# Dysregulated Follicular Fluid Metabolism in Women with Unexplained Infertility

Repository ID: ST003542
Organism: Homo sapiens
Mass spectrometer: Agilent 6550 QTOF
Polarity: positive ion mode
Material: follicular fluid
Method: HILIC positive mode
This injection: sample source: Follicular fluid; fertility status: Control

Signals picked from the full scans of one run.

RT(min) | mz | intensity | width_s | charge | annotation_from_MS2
7.57 | 953.896 | 2.9e4 | 17 | 1 |
7.57 | 237.088 | 1.7e4 | 25 | 1 |
7.57 | 195.077 | 1.6e4 | 25 | - |
7.57 | 152.036 | 1.2e4 | 22 | - |
7.66 | 975.379 | 7.3e5 | 22 | 1 |
7.66 | 243.104 | 9.3e3 | 25 | - |
7.70 | 261.086 | 1.4e6 | 29 | 1 |
7.70 | 499.183 | 1.0e6 | 22 | 1 |
7.70 | 737.281 | 7.9e5 | 22 | 1 |
7.70 | 277.059 | 6.9e4 | 29 | 1 |
7.70 | 515.154 | 2.5e4 | 22 | 1 |
7.70 | 753.251 | 1.6e4 | 22 | 1 |
7.70 | 503.195 | 1.6e4 | 22 | - |
7.70 | 157.132 | 1.3e4 | 25 | - |
7.76 | 394.172 | 5.7e4 | 18 | 1 |
7.76 | 385.207 | 3.9e4 | 29 | - |
7.76 | 450.189 | 2.5e4 | 17 | - |
7.76 | 521.162 | 1.9e4 | 17 | - |
7.76 | 339.202 | 8.5e3 | 10 | - |
7.83 | 175.117 | 1.8e5 | 33 | 1 | C6H15N4O2+
7.83 | 490.202 | 8.3e4 | 14 | - |
7.83 | 351.203 | 6.4e4 | 18 | - |
7.83 | 354.202 | 5.2e4 | 14 | 1 |
7.83 | 470.220 | 3.6e4 | 11 | 1 |
7.83 | 283.067 | 3.5e4 | 22 | 1 |
7.83 | 473.155 | 1.2e4 | 14 | - |
7.83 | 159.074 | 1.0e4 | 24 | - |
7.88 | 234.095 | 1.7e5 | 14 | 1 |
7.88 | 156.075 | 1.5e5 | 36 | 1 |
7.88 | 110.070 | 9.9e4 | 36 | 1 |
7.88 | 162.110 | 5.5e4 | 43 | 1 |
7.88 | 504.217 | 4.9e4 | 14 | - |
7.88 | 252.105 | 4.3e4 | 18 | 1 |
7.88 | 216.084 | 3.5e4 | 14 | - |
7.88 | 326.120 | 1.6e4 | 36 | 1 |
7.88 | 344.131 | 1.6e4 | 36 | 1 |
7.88 | 188.090 | 1.1e4 | 14 | - |
7.88 | 170.090 | 1.1e4 | 50 | - |
7.94 | 266.122 | 9.0e5 | 14 | 1 | C10H20NO7+
7.94 | 248.111 | 7.8e5 | 14 | 1 |
7.94 | 230.100 | 5.4e4 | 14 | 1 |
7.94 | 365.200 | 1.9e4 | 14 | 1 |
7.94 | 116.069 | 1.2e4 | 103 | - |
7.94 | 182.079 | 1.1e4 | 17 | - |
7.94 | 194.079 | 1.1e4 | 17 | - |
7.94 | 527.218 | 8.9e3 | 14 | - |
7.99 | 309.127 | 1.9e6 | 17 | 1 |
7.99 | 291.117 | 5.5e5 | 17 | 1 |
7.99 | 273.106 | 4.7e5 | 17 | 1 |
7.99 | 225.085 | 1.1e5 | 17 | 1 |
7.99 | 208.058 | 7.5e4 | 17 | 1 |
7.99 | 238.069 | 2.8e4 | 17 | - |
7.99 | 256.079 | 2.6e4 | 17 | 1 |
7.99 | 255.095 | 1.7e4 | 17 | - |
7.99 | 595.160 | 1.2e4 | 14 | - |
7.99 | 134.058 | 8.9e3 | 21 | - |
7.99 | 192.063 | 8.8e3 | 22 | 1 |
8.06 | 229.116 | 1.0e4 | 25 | - |
8.06 | 124.085 | 9.0e3 | 153 | - |
8.11 | 264.105 | 4.7e4 | 18 | - |
8.11 | 282.115 | 3.6e4 | 18 | - |
8.11 | 220.079 | 2.2e4 | 21 | - |
8.11 | 246.095 | 1.6e4 | 25 | - |
8.11 | 280.136 | 1.2e4 | 144 | - | C11H22NO7+
8.11 | 262.126 | 1.1e4 | 89 | - |
8.17 | 113.106 | 2.0e4 | 289 | - |
8.29 | 259.090 | 1.3e5 | 18 | 1 |
8.29 | 295.111 | 1.2e5 | 18 | 1 |
8.29 | 277.101 | 6.4e4 | 18 | - |
8.29 | 211.069 | 5.2e4 | 22 | 1 |
8.29 | 250.089 | 3.9e4 | 18 | 1 |
8.29 | 268.101 | 1.7e4 | 18 | - |
8.29 | 232.079 | 1.3e4 | 18 | 1 |
8.35 | 456.208 | 1.7e4 | 11 | - |
8.35 | 609.274 | 1.4e4 | 150 | 1 | C33H41N2O9+
8.35 | 398.162 | 1.2e4 | 14 | - |
8.41 | 218.112 | 1.1e6 | 14 | 1 | C8H16N3O4+
8.41 | 130.049 | 1.9e5 | 246 | 1 |
8.41 | 147.075 | 1.7e5 | 17 | 1 |
8.41 | 201.085 | 1.6e5 | 14 | - |
8.41 | 184.058 | 3.6e4 | 17 | 1 | C8H10NO4+
8.41 | 262.075 | 2.2e4 | 14 | 1 |
8.41 | 200.100 | 1.9e4 | 14 | - |
8.41 | 183.074 | 8.9e3 | 14 | - |
8.47 | 337.169 | 7.4e5 | 15 | 1 |
8.47 | 157.059 | 2.8e4 | 18 | - |
8.47 | 293.179 | 2.7e4 | 15 | 1 |
8.47 | 173.137 | 2.0e4 | 15 | - |
8.47 | 328.103 | 1.4e4 | 22 | 1 |
8.47 | 114.091 | 1.4e4 | 22 | - |
8.53 | 332.144 | 1.1e4 | 51 | 1 |
8.60 | 428.172 | 1.3e4 | 15 | 1 |
8.66 | 269.121 | 1.6e4 | 16 | - |
8.66 | 451.178 | 9.4e3 | 11 | - |
8.73 | 308.124 | 7.7e4 | 13 | - |
8.78 | 164.928 | 1.0e4 | 194 | - |
8.92 | 220.115 | 1.0e5 | 24 | 1 |
8.92 | 202.105 | 1.4e4 | 28 | - |
8.92 | 242.097 | 1.2e4 | 28 | - |
9.06 | 318.127 | 2.7e5 | 27 | 1 |
9.06 | 198.085 | 3.1e4 | 27 | 1 |
9.06 | 238.116 | 2.6e4 | 27 | - |
9.06 | 154.096 | 2.6e4 | 27 | 1 |
9.06 | 300.116 | 2.5e4 | 27 | 1 |
9.06 | 274.137 | 1.0e4 | 27 | - |
9.13 | 241.029 | 8.8e3 | 20 | - |
9.19 | 304.158 | 1.0e4 | 16 | - |
9.32 | 423.223 | 1.2e4 | 157 | - |
9.47 | 250.985 | 4.6e4 | 69 | - |
9.47 | 144.980 | 1.7e4 | 225 | - |
9.75 | 352.186 | 1.9e4 | 146 | - |
9.97 | 124.038 | 1.5e4 | 30 | - |
10.02 | 310.145 | 1.1e4 | 26 | - |
10.31 | 149.024 | 1.5e4 | 92 | - |
10.31 | 376.845 | 8.9e3 | 216 | - |
10.39 | 191.071 | 1.9e4 | 112 | - |
10.45 | 159.046 | 1.5e5 | 74 | 1 |
10.45 | 177.056 | 4.4e4 | 64 | 1 |
10.45 | 135.009 | 4.0e4 | 74 | 1 |
10.45 | 137.024 | 2.4e4 | 74 | 1 |
10.45 | 116.999 | 1.3e4 | 74 | - |
10.45 | 217.087 | 1.0e4 | 64 | - |
10.45 | 382.861 | 8.8e3 | 157 | - |
10.53 | 380.164 | 7.8e4 | 18 | - |
10.53 | 332.882 | 1.0e4 | 449 | - |
10.53 | 326.131 | 9.4e3 | 17 | - |
10.59 | 354.863 | 1.2e4 | 328 | - |
10.59 | 296.121 | 8.5e3 | 21 | - |
10.74 | 328.135 | 1.5e4 | 26 | 1 |
10.82 | 173.090 | 1.6e5 | 23 | 1 |
10.87 | 239.103 | 4.5e4 | 34 | - |
10.87 | 204.066 | 4.2e4 | 146 | - |
10.87 | 275.103 | 3.5e4 | 63 | - |
10.87 | 176.072 | 9.8e3 | 430 | - |
10.97 | 144.064 | 2.0e4 | 35 | 1 |
10.97 | 259.090 | 1.3e4 | 25 | - |
10.97 | 218.083 | 1.2e4 | 224 | - |
11.03 | 263.102 | 2.4e4 | 77 | - |
11.10 | 103.954 | 8.7e3 | 230 | - |
11.16 | 286.136 | 1.5e4 | 27 | - |
11.27 | 312.108 | 1.1e4 | 23 | - |
11.49 | 252.105 | 2.8e4 | 18 | - |
11.49 | 234.095 | 1.6e4 | 23 | - |
11.88 | 258.143 | 3.8e5 | 23 | 1 |
11.88 | 241.116 | 1.6e4 | 22 | 1 |
12.02 | 255.098 | 2.5e4 | 22 | - |
12.09 | 160.053 | 1.2e4 | 185 | - |
12.09 | 218.101 | 9.9e3 | 38 | - |
12.09 | 293.096 | 9.1e3 | 266 | - |
12.17 | 139.049 | 4.0e4 | 38 | 1 |
12.31 | 276.141 | 2.7e4 | 21 | 1 |
12.31 | 442.178 | 1.2e4 | 21 | 1 |
12.38 | 528.160 | 1.4e4 | 22 | 1 |
12.51 | 309.127 | 9.0e5 | 22 | 1 | C11H21N2O8+
12.51 | 291.116 | 1.1e5 | 17 | 1 |
12.51 | 147.075 | 1.1e5 | 26 | 1 |
12.51 | 273.105 | 4.2e4 | 22 | - |
12.51 | 189.085 | 2.5e4 | 17 | - |
12.51 | 225.085 | 1.5e4 | 22 | - |
12.51 | 172.058 | 1.4e4 | 22 | 1 |
12.51 | 146.079 | 1.1e4 | 22 | - |
12.51 | 208.058 | 9.4e3 | 26 | - |
12.66 | 282.115 | 2.5e4 | 22 | - |
12.66 | 233.061 | 1.3e4 | 25 | - |
12.74 | 274.090 | 1.3e4 | 20 | - |
12.74 | 284.077 | 1.1e4 | 25 | - |
12.74 | 238.069 | 1.0e4 | 39 | - |
12.81 | 275.119 | 2.9e4 | 46 | - |
12.81 | 217.084 | 1.2e4 | 100 | - |
12.81 | 420.173 | 9.8e3 | 22 | - |
12.94 | 380.164 | 2.1e6 | 24 | 1 |
12.94 | 362.153 | 3.0e5 | 21 | 1 |
12.94 | 260.122 | 2.3e5 | 24 | 1 |
12.94 | 218.111 | 5.4e4 | 24 | - |
12.94 | 402.145 | 3.8e4 | 21 | 1 |
12.94 | 326.132 | 3.3e4 | 24 | - |
12.94 | 243.095 | 1.6e4 | 24 | - |
13.02 | 296.121 | 2.7e4 | 24 | - |
13.02 | 284.131 | 8.8e3 | 422 | - |
13.08 | 344.142 | 7.1e4 | 30 | 1 |
13.21 | 233.111 | 1.6e4 | 22 | - |
13.21 | 268.101 | 1.2e4 | 26 | - |
13.21 | 425.203 | 8.4e3 | 416 | - |
13.31 | 295.112 | 3.2e4 | 22 | - |
13.31 | 176.090 | 1.5e4 | 29 | - |
13.31 | 423.223 | 1.3e4 | 426 | - |
13.31 | 366.166 | 1.0e4 | 232 | - |
13.31 | 133.059 | 9.0e3 | 26 | - |
13.37 | 354.166 | 2.5e4 | 426 | 1 |
13.37 | 261.141 | 1.7e4 | 28 | 1 |
13.51 | 162.074 | 2.0e4 | 24 | 1 |
13.51 | 204.083 | 1.5e4 | 19 | 1 |
13.62 | 283.129 | 5.2e4 | 430 | - |
13.67 | 347.091 | 1.3e5 | 24 | 1 |
13.67 | 259.126 | 5.4e4 | 24 | 1 |
13.67 | 369.073 | 1.6e4 | 24 | 1 |
13.67 | 213.121 | 1.0e4 | 24 | - |
13.82 | 413.151 | 1.8e4 | 21 | 1 |
13.91 | 295.127 | 2.9e4 | 36 | 1 |
13.91 | 247.126 | 2.1e4 | 27 | 1 |
